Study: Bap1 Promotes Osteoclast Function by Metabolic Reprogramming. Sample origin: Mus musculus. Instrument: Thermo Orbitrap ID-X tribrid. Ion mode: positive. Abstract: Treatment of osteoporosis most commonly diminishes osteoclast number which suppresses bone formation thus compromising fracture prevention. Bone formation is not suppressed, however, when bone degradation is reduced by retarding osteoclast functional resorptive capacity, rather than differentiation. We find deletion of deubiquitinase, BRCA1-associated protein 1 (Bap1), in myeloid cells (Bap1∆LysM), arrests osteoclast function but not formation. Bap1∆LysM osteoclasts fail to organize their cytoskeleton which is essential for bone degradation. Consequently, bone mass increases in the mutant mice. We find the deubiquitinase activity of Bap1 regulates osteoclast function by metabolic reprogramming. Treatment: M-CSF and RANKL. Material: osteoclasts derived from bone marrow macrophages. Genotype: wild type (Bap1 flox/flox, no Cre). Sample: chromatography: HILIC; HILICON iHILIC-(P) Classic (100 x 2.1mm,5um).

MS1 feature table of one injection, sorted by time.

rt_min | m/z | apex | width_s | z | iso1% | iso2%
0.83 | 468.389 | 3.0e4 | 7 | - | - | -
0.83 | 364.342 | 2.3e4 | 11 | - | - | -
0.83 | 394.353 | 1.6e4 | 7 | - | - | -
0.86 | 788.544 | 2.5e5 | 8 | 1 | 43 | -
0.86 | 344.262 | 2.0e5 | 7 | - | - | -
0.86 | 385.274 | 1.9e5 | 8 | - | - | -
0.86 | 339.289 | 1.6e5 | 10 | - | - | -
0.86 | 810.528 | 1.5e5 | 10 | 1 | 50 | -
0.86 | 372.293 | 1.5e5 | 8 | - | - | -
0.86 | 316.231 | 8.2e4 | 7 | - | - | -
0.86 | 824.544 | 7.0e4 | 7 | - | - | -
0.86 | 342.246 | 5.3e4 | 7 | - | - | -
0.86 | 386.272 | 4.7e4 | 7 | - | - | -
0.86 | 488.325 | 4.4e4 | 7 | - | - | -
0.86 | 826.559 | 4.2e4 | 7 | - | - | -
0.86 | 850.559 | 4.1e4 | 7 | - | - | -
0.86 | 604.406 | 2.7e4 | 7 | - | - | -
0.86 | 424.363 | 2.7e4 | 7 | - | - | -
0.86 | 408.368 | 2.2e4 | 9 | - | - | -
0.88 | 363.220 | 2.2e5 | 7 | - | - | -
0.88 | 876.559 | 1.6e5 | 8 | 1 | 66 | 21
0.88 | 511.303 | 1.5e5 | 7 | - | - | -
0.88 | 574.314 | 1.4e5 | 7 | - | - | -
0.88 | 426.239 | 1.4e5 | 7 | - | - | -
0.88 | 557.287 | 1.3e5 | 5 | - | - | -
0.88 | 677.369 | 1.3e5 | 8 | - | - | -
0.88 | 834.528 | 1.1e5 | 8 | 1 | 65 | -
0.88 | 762.528 | 9.9e4 | 7 | - | - | -
0.88 | 930.605 | 8.3e4 | 10 | - | - | -
0.88 | 627.535 | 6.5e4 | 7 | - | - | -
0.88 | 784.513 | 4.8e4 | 7 | - | - | -
0.88 | 926.573 | 4.7e4 | 8 | - | - | -
0.91 | 410.211 | 2.5e5 | 7 | - | - | -
0.91 | 449.276 | 2.5e5 | 10 | - | - | -
0.91 | 429.307 | 2.4e5 | 7 | - | - | -
0.91 | 489.307 | 2.3e5 | 8 | - | - | -
0.91 | 477.273 | 2.2e5 | 8 | 1 | 21 | -
0.91 | 364.223 | 2.2e5 | 8 | - | - | -
0.91 | 359.164 | 2.1e5 | 7 | - | - | -
0.91 | 655.348 | 1.9e5 | 8 | - | - | -
0.91 | 556.371 | 1.7e5 | 7 | - | - | -
0.91 | 463.292 | 1.6e5 | 8 | - | - | -
0.91 | 457.248 | 1.5e5 | 7 | - | - | -
0.91 | 548.344 | 1.1e5 | 7 | - | - | -
0.91 | 459.318 | 1.1e5 | 7 | - | - | -
0.91 | 682.449 | 8.9e4 | 7 | - | - | -
0.91 | 528.285 | 7.7e4 | 8 | - | - | -
0.91 | 576.340 | 6.5e4 | 7 | - | - | -
0.91 | 467.232 | 6.4e4 | 7 | - | - | -
0.91 | 786.527 | 6.0e4 | 8 | - | - | -
0.91 | 590.381 | 5.5e4 | 7 | - | - | -
0.91 | 297.242 | 5.0e4 | 5 | - | - | -
0.91 | 295.227 | 3.9e4 | 5 | - | - | -
0.94 | 313.155 | 2.5e5 | 8 | - | - | -
0.94 | 473.280 | 2.1e5 | 20 | 1 | 27 | -
0.94 | 166.086 | 1.8e5 | 7 | - | - | -
0.94 | 227.175 | 1.8e5 | 7 | - | - | -
0.94 | 442.234 | 1.8e5 | 8 | - | - | -
0.94 | 233.117 | 1.6e5 | 7 | - | - | -
0.94 | 132.102 | 1.5e5 | 7 | - | - | -
0.94 | 520.313 | 1.5e5 | 7 | - | - | -
0.94 | 445.248 | 1.4e5 | 8 | - | - | -
0.94 | 447.262 | 1.3e5 | 10 | - | - | -
0.94 | 479.286 | 1.2e5 | 7 | - | - | -
0.94 | 507.264 | 1.1e5 | 7 | - | - | -
0.94 | 254.211 | 1.1e5 | 10 | - | - | -
0.94 | 753.448 | 1.0e5 | 7 | - | - | -
0.94 | 825.508 | 8.3e4 | 7 | - | - | -
0.94 | 251.128 | 8.1e4 | 7 | - | - | -
0.94 | 668.435 | 7.7e4 | 7 | - | - | -
0.94 | 677.424 | 4.9e4 | 7 | - | - | -
0.97 | 601.336 | 2.4e5 | 7 | - | - | -
0.97 | 562.324 | 2.3e5 | 8 | - | - | -
0.97 | 465.271 | 2.1e5 | 10 | - | - | -
0.97 | 621.305 | 2.0e5 | 7 | - | - | -
0.97 | 427.292 | 2.0e5 | 7 | - | - | -
0.97 | 394.245 | 1.7e5 | 10 | - | - | -
0.97 | 368.164 | 1.6e5 | 5 | - | - | -
0.97 | 528.339 | 1.5e5 | 8 | - | - | -
0.97 | 506.297 | 1.5e5 | 7 | - | - | -
0.97 | 433.212 | 1.2e5 | 12 | - | - | -
0.97 | 546.329 | 1.2e5 | 7 | - | - | -
0.97 | 459.263 | 1.2e5 | 8 | - | - | -
0.97 | 532.314 | 8.4e4 | 7 | - | - | -
0.97 | 687.408 | 8.2e4 | 12 | - | - | -
0.97 | 560.310 | 6.7e4 | 7 | - | - | -
0.97 | 361.274 | 6.4e4 | 12 | - | - | -
0.99 | 585.361 | 2.4e5 | 7 | - | - | -
0.99 | 502.324 | 2.4e5 | 8 | - | - | -
0.99 | 599.377 | 1.9e5 | 8 | - | - | -
0.99 | 504.284 | 1.7e5 | 18 | - | - | -
0.99 | 534.294 | 1.0e5 | 13 | - | - | -
1.02 | 619.345 | 2.5e5 | 12 | - | - | -
1.02 | 380.229 | 2.4e5 | 7 | - | - | -
1.02 | 738.544 | 2.4e5 | 10 | - | - | -
1.02 | 488.308 | 2.1e5 | 10 | - | - | -
1.02 | 514.324 | 1.9e5 | 10 | - | - | -
1.02 | 478.266 | 1.7e5 | 10 | - | - | -
1.02 | 573.361 | 1.4e5 | 7 | - | - | -
1.02 | 318.182 | 1.4e5 | 7 | - | - | -
1.02 | 490.267 | 1.2e5 | 20 | - | - | -
1.02 | 435.227 | 1.1e5 | 8 | - | - | -
1.02 | 400.187 | 9.7e4 | 13 | - | - | -
1.05 | 559.345 | 2.5e5 | 8 | - | - | -
1.05 | 543.281 | 2.3e5 | 7 | - | - | -
1.05 | 118.065 | 2.3e5 | 10 | - | - | -
1.05 | 173.133 | 2.2e5 | 7 | - | - | -
1.05 | 575.319 | 2.0e5 | 7 | - | - | -
1.05 | 522.292 | 1.7e5 | 8 | - | - | -
1.05 | 416.229 | 1.7e5 | 10 | - | - | -
1.05 | 742.539 | 1.6e5 | 12 | - | - | -
1.05 | 536.308 | 1.6e5 | 10 | - | - | -
1.05 | 451.256 | 1.3e5 | 12 | - | - | -
1.08 | 329.150 | 2.5e5 | 7 | - | - | -
1.08 | 91.054 | 1.7e5 | 15 | - | - | -
1.08 | 447.227 | 1.6e5 | 36 | - | - | -
1.10 | 858.600 | 2.5e5 | 12 | 1 | 48 | -
1.10 | 772.620 | 2.2e5 | 10 | - | - | -
1.10 | 683.409 | 1.9e5 | 10 | - | - | -
1.10 | 396.213 | 1.8e5 | 8 | - | - | -
1.10 | 791.578 | 1.7e5 | 8 | - | - | -
1.10 | 397.201 | 1.7e5 | 15 | - | - | -
1.10 | 882.600 | 1.2e5 | 8 | - | - | -
1.10 | 485.316 | 1.0e5 | 13 | - | - | -
1.10 | 716.522 | 9.1e4 | 10 | - | - | -
1.10 | 884.616 | 6.4e4 | 12 | - | - | -
1.13 | 247.154 | 2.5e5 | 7 | - | - | -
1.13 | 617.344 | 2.5e5 | 10 | - | - | -
1.13 | 540.314 | 2.4e5 | 12 | - | - | -
1.13 | 770.569 | 2.3e5 | 8 | 1 | 56 | -
1.13 | 654.382 | 2.2e5 | 10 | - | - | -
1.13 | 89.842 | 2.2e5 | 8 | - | - | -
1.13 | 754.574 | 1.6e5 | 10 | - | - | -
1.13 | 740.559 | 1.4e5 | 10 | - | - | -
1.13 | 861.619 | 1.3e5 | 7 | - | - | -
1.13 | 515.319 | 1.0e5 | 10 | - | - | -
1.16 | 764.559 | 2.4e5 | 13 | - | - | -
1.16 | 557.330 | 2.4e5 | 17 | - | - | -
1.16 | 547.288 | 2.0e5 | 13 | - | - | -
1.16 | 728.523 | 2.0e5 | 7 | 1 | 51 | -
1.16 | 474.238 | 1.9e5 | 8 | - | - | -
1.16 | 462.238 | 1.9e5 | 12 | - | - | -
1.16 | 281.161 | 1.9e5 | 8 | - | - | -
1.16 | 84.510 | 1.9e5 | 10 | - | - | -
1.16 | 332.182 | 1.7e5 | 7 | - | - | -
1.16 | 464.250 | 1.6e5 | 12 | - | - | -
1.16 | 476.251 | 1.5e5 | 13 | - | - | -
1.16 | 86.953 | 1.3e5 | 7 | - | - | -
1.16 | 304.166 | 1.3e5 | 7 | - | - | -
1.16 | 81.395 | 1.0e5 | 7 | - | - | -
1.19 | 425.185 | 1.5e5 | 7 | - | - | -
1.19 | 543.314 | 1.4e5 | 17 | - | - | -
1.19 | 613.356 | 9.0e4 | 12 | - | - | -
1.19 | 467.250 | 6.8e4 | 12 | - | - | -
1.22 | 460.382 | 2.4e5 | 7 | - | - | -
1.22 | 439.266 | 2.2e5 | 13 | - | - | -
1.22 | 209.138 | 2.2e5 | 7 | - | - | -
1.22 | 652.412 | 2.1e5 | 7 | - | - | -
1.22 | 318.148 | 2.1e5 | 8 | - | - | -
1.22 | 622.408 | 1.9e5 | 8 | - | - | -
1.22 | 339.104 | 1.9e5 | 8 | - | - | -
1.22 | 596.335 | 1.9e5 | 5 | - | - | -
1.22 | 421.211 | 1.8e5 | 17 | - | - | -
1.22 | 504.309 | 1.8e5 | 10 | - | - | -
1.22 | 320.160 | 1.7e5 | 7 | - | - | -
1.22 | 253.165 | 1.7e5 | 8 | - | - | -
1.22 | 689.559 | 1.7e5 | 8 | - | - | -
1.22 | 490.287 | 1.6e5 | 12 | - | - | -
1.22 | 516.303 | 1.4e5 | 32 | - | - | -
1.22 | 175.133 | 1.3e5 | 8 | - | - | -
1.22 | 407.196 | 1.3e5 | 13 | - | - | -
1.22 | 591.314 | 1.3e5 | 15 | - | - | -
1.22 | 469.277 | 1.3e5 | 7 | - | - | -
1.22 | 375.203 | 1.2e5 | 8 | - | - | -
1.22 | 215.139 | 1.0e5 | 10 | - | - | -
1.22 | 384.159 | 1.0e5 | 10 | - | - | -
1.22 | 694.389 | 8.9e4 | 12 | - | - | -
1.24 | 164.074 | 2.5e5 | 5 | - | - | -
1.24 | 513.303 | 2.0e5 | 15 | - | - | -
1.24 | 476.272 | 2.0e5 | 15 | - | - | -
1.24 | 279.137 | 2.0e5 | 8 | - | - | -
1.24 | 221.095 | 1.9e5 | 12 | - | - | -
1.24 | 500.277 | 1.9e5 | 7 | - | - | -
1.24 | 448.222 | 1.8e5 | 8 | - | - | -
1.24 | 363.170 | 1.8e5 | 17 | - | - | -
1.24 | 594.377 | 1.7e5 | 8 | - | - | -
1.24 | 263.139 | 1.7e5 | 8 | - | - | -
1.24 | 480.245 | 1.6e5 | 22 | - | - | -
1.24 | 494.261 | 1.6e5 | 15 | - | - | -
1.24 | 531.314 | 1.6e5 | 12 | - | - | -
1.24 | 334.197 | 1.3e5 | 7 | - | - | -
1.24 | 416.356 | 1.3e5 | 7 | - | - | -
1.24 | 306.148 | 1.2e5 | 8 | - | - | -
1.24 | 431.250 | 1.2e5 | 12 | - | - | -
1.27 | 488.272 | 2.0e5 | 8 | - | - | -
1.27 | 432.224 | 1.9e5 | 10 | - | - | -
1.27 | 453.235 | 1.8e5 | 12 | - | - | -
1.27 | 641.362 | 1.6e5 | 10 | - | - | -
1.27 | 338.171 | 1.5e5 | 8 | - | - | -
1.27 | 480.282 | 1.5e5 | 13 | - | - | -
